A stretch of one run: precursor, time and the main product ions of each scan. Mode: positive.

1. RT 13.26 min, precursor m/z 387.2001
118.9722   64 | 216.0894   53 | 239.0888   62 | 304.9481   62 | 339.3550   55 | 341.1848   64 | 370.2722   60 | 385.2591   516 | 385.2960   205 | 387.2025   999

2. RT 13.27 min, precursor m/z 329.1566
222.8621   68 | 237.9138   90 | 245.8832   88 | 262.8969   99 | 263.8932   412 | 281.8997   213 | 283.9089   103 | 298.1359   75 | 304.9972   77 | 329.1576   999

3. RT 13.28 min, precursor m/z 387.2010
165.0502   114 | 218.8411   118 | 330.8183   125 | 339.3579   149 | 341.1938   110 | 342.2800   102 | 345.1678   90 | 355.8253   145 | 385.2590   999 | 387.2019   807

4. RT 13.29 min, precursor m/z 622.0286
101.0947   91 | 299.3066   75 | 455.9722   74 | 475.9906   156 | 477.9906   66 | 558.0189   79 | 619.2832   66 | 619.3701   933 | 620.3671   379 | 622.0321   999

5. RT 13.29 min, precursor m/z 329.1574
135.0062   109 | 162.9051   216 | 262.8930   87 | 263.8492   90 | 263.8914   272 | 264.8971   194 | 281.8987   123 | 304.9187   95 | 327.2532   143 | 329.1598   999

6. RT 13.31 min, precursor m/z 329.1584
112.1271   146 | 162.9113   242 | 212.8891   146 | 262.8938   181 | 263.8968   327 | 281.9055   211 | 283.1475   161 | 284.1541   158 | 286.9046   258 | 329.1574   999

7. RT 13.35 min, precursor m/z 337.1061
104.0773   110 | 153.0639   110 | 188.9754   92 | 216.0222   97 | 280.8715   106 | 280.9341   120 | 284.8728   101 | 324.2489   161 | 335.1932   124 | 337.1047   999

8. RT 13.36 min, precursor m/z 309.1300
90.9762   88 | 126.1251   88 | 140.0696   148 | 158.9659   120 | 240.9684   83 | 245.9798   116 | 279.8999   97 | 289.1927   97 | 307.2432   116 | 309.1286   999

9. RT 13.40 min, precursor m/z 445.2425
125.0023   73 | 161.0133   79 | 171.0374   112 | 214.0777   71 | 236.9221   76 | 397.3077   76 | 440.3122   71 | 443.2481   93 | 443.3314   357 | 445.2414   999

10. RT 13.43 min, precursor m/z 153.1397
133.9315   50 | 153.1388   999

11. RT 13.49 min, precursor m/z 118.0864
97.9983   39 | 118.0873   999

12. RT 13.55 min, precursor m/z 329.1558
90.9775   172 | 232.8651   145 | 263.8726   138 | 263.8915   154 | 280.9051   188 | 281.8992   350 | 286.9073   114 | 296.1626   98 | 305.9746   191 | 329.1570   999

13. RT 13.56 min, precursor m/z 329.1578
162.9049   247 | 222.8644   109 | 249.8163   133 | 257.8976   109 | 263.8928   220 | 265.8919   196 | 281.9028   199 | 283.1540   160 | 327.2156   139 | 329.1546   999

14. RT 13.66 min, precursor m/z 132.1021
86.0964   485 | 89.0004   261 | 100.0129   477 | 106.0173   246 | 109.0167   462 | 110.0228   313 | 112.0168   552 | 120.0298   253 | 121.9675   388 | 132.1033   999

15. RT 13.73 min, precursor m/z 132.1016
86.0982   308 | 97.0118   261 | 100.0120   252 | 106.0147   196 | 107.0113   271 | 111.0203   999 | 118.0220   121 | 121.9660   383 | 123.9630   149 | 132.1044   579

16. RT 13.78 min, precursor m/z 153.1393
124.1228   66 | 125.1078   63 | 134.0700   82 | 153.1398   999

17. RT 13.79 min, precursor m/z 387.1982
80.9441   40 | 90.9774   51 | 117.0366   37 | 145.9942   37 | 219.0010   40 | 326.9896   52 | 341.1867   34 | 385.2531   344 | 385.2915   180 | 387.2011   999

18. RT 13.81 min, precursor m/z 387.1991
80.9475   249 | 170.0005   71 | 216.9280   161 | 283.1387   104 | 291.2076   71 | 321.1490   66 | 339.3476   69 | 341.1911   301 | 385.2563   495 | 387.2014   999

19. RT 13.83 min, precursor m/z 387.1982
80.9469   339 | 167.0480   133 | 216.9247   105 | 217.9212   101 | 218.8621   82 | 260.9456   90 | 283.1364   117 | 341.1891   187 | 385.2589   999 | 385.2961   304

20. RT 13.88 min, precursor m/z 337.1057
80.9491   132 | 82.9440   185 | 155.1034   117 | 194.9133   151 | 225.0464   171 | 288.8792   107 | 319.2520   141 | 325.9218   146 | 329.9926   239 | 337.1047   999

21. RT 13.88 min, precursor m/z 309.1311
80.9410   72 | 135.0042   91 | 140.9042   57 | 172.9679   60 | 177.0997   104 | 249.2573   69 | 270.0036   54 | 307.1746   110 | 309.1348   999

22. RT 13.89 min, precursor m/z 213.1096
127.1119   55 | 130.0884   322 | 155.1035   40 | 196.1099   40 | 213.1115   999

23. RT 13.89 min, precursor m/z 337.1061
135.0837   83 | 195.1818   67 | 242.1198   95 | 247.1718   58 | 256.9426   53 | 269.2962   89 | 292.1848   67 | 317.0454   78 | 317.1389   81 | 337.1072   999

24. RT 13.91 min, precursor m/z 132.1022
86.0947   904 | 97.0121   571 | 98.0067   701 | 101.0125   345 | 107.0074   630 | 109.0227   833 | 118.0187   844 | 120.0249   559 | 121.9635   797 | 132.1042   999

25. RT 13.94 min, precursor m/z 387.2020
80.9483   111 | 90.9763   64 | 171.0643   52 | 270.9607   48 | 327.2123   47 | 341.1908   177 | 344.7775   56 | 385.2573   319 | 385.3058   85 | 387.1987   999

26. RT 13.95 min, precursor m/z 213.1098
130.0860   412 | 170.1887   54 | 195.1264   87 | 213.1121   999

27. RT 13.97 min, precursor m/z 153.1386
84.0605   63 | 109.0206   83 | 113.1100   75 | 133.9325   89 | 153.1404   999

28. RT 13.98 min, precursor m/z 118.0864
116.9719   259 | 117.1117   165 | 117.9575   116 | 117.9786   197 | 118.0849   999

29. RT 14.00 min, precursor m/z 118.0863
116.9739   90 | 117.1038   59 | 117.9635   107 | 117.9817   113 | 118.0866   999

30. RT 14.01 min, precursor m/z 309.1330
82.9449   999 | 83.0871   337 | 87.0436   292 | 90.9742   617 | 119.9590   393 | 134.9987   685 | 140.9079   258 | 270.8580   280 | 307.1200   292 | 307.1789   494

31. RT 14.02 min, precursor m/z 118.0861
76.9322   103 | 118.0865   999

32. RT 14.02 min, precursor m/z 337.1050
142.1281   73 | 189.0040   66 | 190.9041   77 | 249.1795   87 | 270.9740   87 | 278.9885   98 | 288.8688   73 | 319.2444   87 | 335.2250   101 | 337.1075   999

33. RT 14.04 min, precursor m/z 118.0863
116.9740   215 | 117.0406   88 | 117.9618   314 | 117.9810   127 | 118.0865   999

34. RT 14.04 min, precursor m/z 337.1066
80.9479   136 | 115.9621   70 | 135.1206   70 | 140.9127   70 | 153.1262   66 | 154.1661   66 | 165.9244   63 | 317.2539   89 | 335.2226   177 | 337.1109   999

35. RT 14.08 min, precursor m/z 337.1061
82.9436   92 | 134.9812   100 | 141.1684   92 | 167.9189   92 | 176.9815   100 | 221.1248   104 | 236.1966   88 | 249.1828   112 | 298.9924   112 | 337.1095   999

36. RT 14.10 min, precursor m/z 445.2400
80.9487   90 | 89.0628   65 | 107.9720   86 | 200.9481   52 | 216.9226   71 | 277.9980   60 | 399.2328   136 | 443.2921   97 | 443.3335   165 | 445.2381   999

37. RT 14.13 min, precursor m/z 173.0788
113.1366   137 | 114.0611   114 | 120.0509   87 | 130.0646   137 | 132.0408   132 | 133.9328   128 | 173.0785   999

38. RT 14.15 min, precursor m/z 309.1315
80.9474   124 | 82.9399   73 | 90.9794   83 | 107.9652   73 | 138.9052   131 | 140.8985   156 | 184.8885   147 | 196.9111   93 | 204.9125   73 | 309.1321   999

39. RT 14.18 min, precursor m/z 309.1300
89.0573   128 | 95.0870   113 | 107.9683   166 | 140.0714   117 | 142.9019   99 | 148.9408   92 | 251.1145   106 | 291.2457   128 | 307.1560   128 | 309.1324   999

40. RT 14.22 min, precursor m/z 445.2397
80.9473   51 | 107.9693   50 | 158.9645   86 | 216.9220   98 | 306.9821   42 | 341.2013   75 | 385.2680   42 | 443.2781   64 | 443.3351   143 | 445.2434   999

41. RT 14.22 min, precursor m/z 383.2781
80.9493   105 | 139.0338   53 | 182.8945   62 | 190.9077   100 | 249.1688   62 | 343.9420   76 | 344.9999   62 | 381.2632   73 | 381.2952   56 | 383.2761   999

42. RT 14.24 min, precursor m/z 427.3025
80.9466   104 | 90.9774   275 | 91.9802   165 | 190.8988   135 | 260.9567   81 | 303.8231   81 | 358.9962   92 | 364.9954   140 | 383.2756   86 | 427.3040   999

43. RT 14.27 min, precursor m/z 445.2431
216.9234   97 | 244.8417   40 | 250.0649   54 | 318.9495   44 | 326.8550   57 | 394.7992   41 | 404.9618   41 | 443.2981   94 | 443.3334   114 | 445.2417   999

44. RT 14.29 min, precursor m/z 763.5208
101.0704   999 | 102.0738   57 | 125.0004   34 | 184.0734   517 | 185.0777   80 | 706.1485   34 | 760.5793   127 | 760.6323   43 | 761.5856   77 | 763.5114   70

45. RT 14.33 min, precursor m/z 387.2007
184.9790   56 | 185.8958   56 | 190.9040   62 | 216.9204   72 | 232.0971   56 | 341.1978   97 | 342.1918   60 | 369.7641   56 | 385.2610   569 | 387.2002   999

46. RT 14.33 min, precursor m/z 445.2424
158.9643   56 | 282.8291   71 | 353.1969   54 | 391.2242   54 | 399.2441   57 | 443.1723   48 | 443.3014   80 | 443.3310   105 | 443.3677   94 | 445.2390   999

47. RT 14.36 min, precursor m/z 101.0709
98.0046   43 | 101.0706   999

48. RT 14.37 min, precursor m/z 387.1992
80.9468   145 | 190.9015   35 | 216.9278   84 | 304.9764   123 | 339.8730   51 | 341.1931   91 | 342.2737   37 | 385.1980   51 | 385.2577   333 | 387.1965   999

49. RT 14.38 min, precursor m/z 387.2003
80.9468   51 | 82.9473   72 | 205.0444   64 | 220.9827   47 | 271.0699   58 | 298.8643   60 | 321.2341   49 | 341.1893   62 | 385.2564   496 | 387.1974   999

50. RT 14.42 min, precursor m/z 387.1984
80.9473   93 | 218.9186   72 | 222.9823   52 | 316.9579   52 | 318.9897   46 | 341.1943   67 | 342.9206   57 | 384.9949   54 | 385.2542   415 | 387.1999   999

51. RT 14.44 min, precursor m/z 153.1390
152.0789   110 | 152.1143   162 | 152.1481   73 | 153.1053   108 | 153.1392   999

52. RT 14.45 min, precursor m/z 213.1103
130.0892   627 | 211.1819   69 | 213.1115   999

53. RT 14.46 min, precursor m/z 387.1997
80.9476   60 | 90.9762   30 | 134.9963   30 | 310.0707   30 | 339.2532   23 | 341.1901   49 | 342.1887   23 | 385.2168   52 | 385.2591   361 | 387.1993   999

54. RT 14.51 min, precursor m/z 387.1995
80.9524   92 | 184.1578   90 | 207.0999   87 | 218.9230   98 | 284.8210   78 | 341.1976   81 | 344.7443   104 | 385.2624   484 | 385.3059   81 | 387.2029   999

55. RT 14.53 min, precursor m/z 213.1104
83.0853   104 | 84.0780   119 | 98.9183   54 | 124.0844   85 | 130.0398   138 | 130.0883   200 | 131.0890   108 | 173.0949   96 | 198.0907   96 | 213.1097   999

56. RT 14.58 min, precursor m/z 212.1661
81.0368   52 | 94.0757   65 | 96.9174   49 | 130.0842   248 | 131.0638   52 | 150.1005   57 | 212.1670   999

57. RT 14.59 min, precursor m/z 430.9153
80.9475   61 | 158.9649   223 | 184.8956   50 | 226.9505   999 | 292.9878   58 | 294.9397   99 | 309.1135   44 | 428.2297   60 | 428.3067   58 | 429.2825   209

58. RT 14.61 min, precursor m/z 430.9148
90.9764   354 | 158.9621   265 | 184.8893   193 | 226.8288   69 | 226.9265   261 | 226.9535   999 | 267.9713   80 | 362.9256   82 | 428.3242   104 | 429.2913   198

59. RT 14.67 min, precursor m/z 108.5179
86.9987   250 | 88.0026   379 | 90.9182   194 | 97.0086   999 | 98.0051   305 | 100.0134   148 | 106.0148   351 | 107.0171   527

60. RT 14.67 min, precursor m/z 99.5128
75.9352   28 | 78.9993   38 | 84.9455   31 | 87.0032   35 | 88.0064   326 | 92.9448   52 | 94.9454   35 | 97.0095   999 | 97.0932   28 | 98.0078   114

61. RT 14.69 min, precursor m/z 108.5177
77.9973   102 | 86.9491   45 | 87.0046   406 | 87.9995   91 | 95.0316   55 | 96.0117   402 | 97.0109   249 | 97.9490   79 | 98.0142   999 | 106.0158   117

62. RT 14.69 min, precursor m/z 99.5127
74.9373   67 | 79.0000   76 | 87.0019   115 | 88.0044   390 | 89.0036   101 | 92.9553   39 | 96.0110   111 | 97.0094   999 | 97.9921   33 | 98.0083   208

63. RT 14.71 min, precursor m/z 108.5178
77.9995   59 | 85.0044   35 | 86.0078   133 | 86.0272   40 | 87.0043   999 | 95.0113   64 | 96.0101   701 | 97.0119   35 | 98.0135   213 | 105.0133   137

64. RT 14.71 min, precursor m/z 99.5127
79.0152   37 | 87.0052   345 | 88.0050   248 | 88.0201   62 | 88.9994   35 | 90.9474   51 | 96.0091   487 | 97.0097   999 | 97.1334   49 | 98.0081   223

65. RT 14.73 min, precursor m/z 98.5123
78.0020   45 | 86.0070   48 | 87.0047   916 | 88.9585   63 | 90.0068   42 | 90.9478   119 | 95.0126   48 | 96.0098   999 | 97.0107   371

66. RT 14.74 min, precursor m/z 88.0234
78.0004   283 | 86.0074   999 | 86.5110   181

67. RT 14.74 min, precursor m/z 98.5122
78.0009   63 | 79.0236   37 | 86.0049   88 | 87.0046   889 | 88.0054   78 | 88.0236   44 | 89.0027   51 | 95.0121   88 | 96.0091   999 | 97.0118   240

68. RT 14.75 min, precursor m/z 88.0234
74.9370   976 | 77.9984   999 | 81.9987   441

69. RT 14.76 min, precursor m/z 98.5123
78.0010   70 | 86.0071   56 | 87.0046   999 | 90.9478   65 | 94.8708   22 | 95.0132   40 | 96.0094   851 | 97.0112   156

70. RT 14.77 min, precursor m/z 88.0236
77.0023   114 | 86.0066   999

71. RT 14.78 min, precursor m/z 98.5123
79.0204   23 | 86.0075   81 | 87.0042   966 | 88.0078   21 | 90.9466   91 | 95.0123   46 | 96.0093   999 | 97.0104   69

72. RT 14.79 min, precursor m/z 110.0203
77.9987   110 | 86.0068   67 | 87.0044   999 | 95.0107   54 | 96.0097   886 | 97.0094   64 | 98.0141   155 | 99.0131   311 | 105.0139   77 | 110.0200   75

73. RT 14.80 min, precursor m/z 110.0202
77.9991   54 | 86.0067   54 | 87.0045   999 | 95.0120   65 | 96.0098   822 | 97.0101   33 | 98.0142   155 | 99.0134   334 | 105.0146   110 | 110.0205   81

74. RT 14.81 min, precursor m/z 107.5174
77.0006   229 | 86.0064   999 | 87.0039   389 | 95.0125   714 | 96.0100   398 | 97.9507   61 | 98.0146   74 | 99.0138   130 | 104.9867   95 | 105.0299   121

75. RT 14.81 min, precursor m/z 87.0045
74.9392   103 | 76.5052   146 | 87.0042   999

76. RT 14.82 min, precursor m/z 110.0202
77.9997   96 | 86.0068   59 | 87.0041   999 | 95.0129   33 | 96.0100   831 | 98.0147   146 | 99.0132   342 | 99.9469   36 | 105.0155   105 | 110.0193   56

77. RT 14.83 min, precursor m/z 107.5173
77.0006   99 | 77.9986   117 | 86.0066   999 | 86.9959   225 | 93.0191   104 | 95.0121   826 | 97.0031   130 | 98.0015   143 | 99.0075   99 | 104.0193   190

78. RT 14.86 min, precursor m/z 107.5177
84.0131   284 | 86.0057   999 | 86.9986   362 | 93.0219   241 | 95.0138   672 | 95.0807   207 | 96.0096   172 | 97.9520   612 | 98.0154   258 | 104.0179   276

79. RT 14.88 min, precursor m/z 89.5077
77.9991   71 | 79.0182   20 | 86.0066   49 | 87.0045   999 | 88.0040   27

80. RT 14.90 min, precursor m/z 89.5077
77.0016   31 | 77.9989   35 | 86.0056   129 | 87.0046   999

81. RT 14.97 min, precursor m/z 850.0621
175.9882   138 | 245.9196   109 | 452.9483   115 | 536.2048   118 | 602.6143   138 | 675.9578   132 | 675.9884   109 | 807.9985   999 | 809.0009   109 | 850.0524   849

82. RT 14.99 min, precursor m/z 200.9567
90.9472   140 | 114.9718   999 | 124.9680   175 | 125.9635   175 | 128.9497   784 | 135.9468   315 | 146.9610   402 | 153.9570   415 | 158.9603   704 | 176.9709   477

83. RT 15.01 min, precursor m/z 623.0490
125.9929   480 | 185.9507   411 | 212.9148   490 | 245.9395   999 | 246.9194   402 | 247.9405   411 | 289.9995   490 | 393.9692   421 | 523.2435   392 | 623.0442   990

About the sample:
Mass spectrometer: maXis
Sample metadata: run type: blank
Data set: CalTech murine model autism study
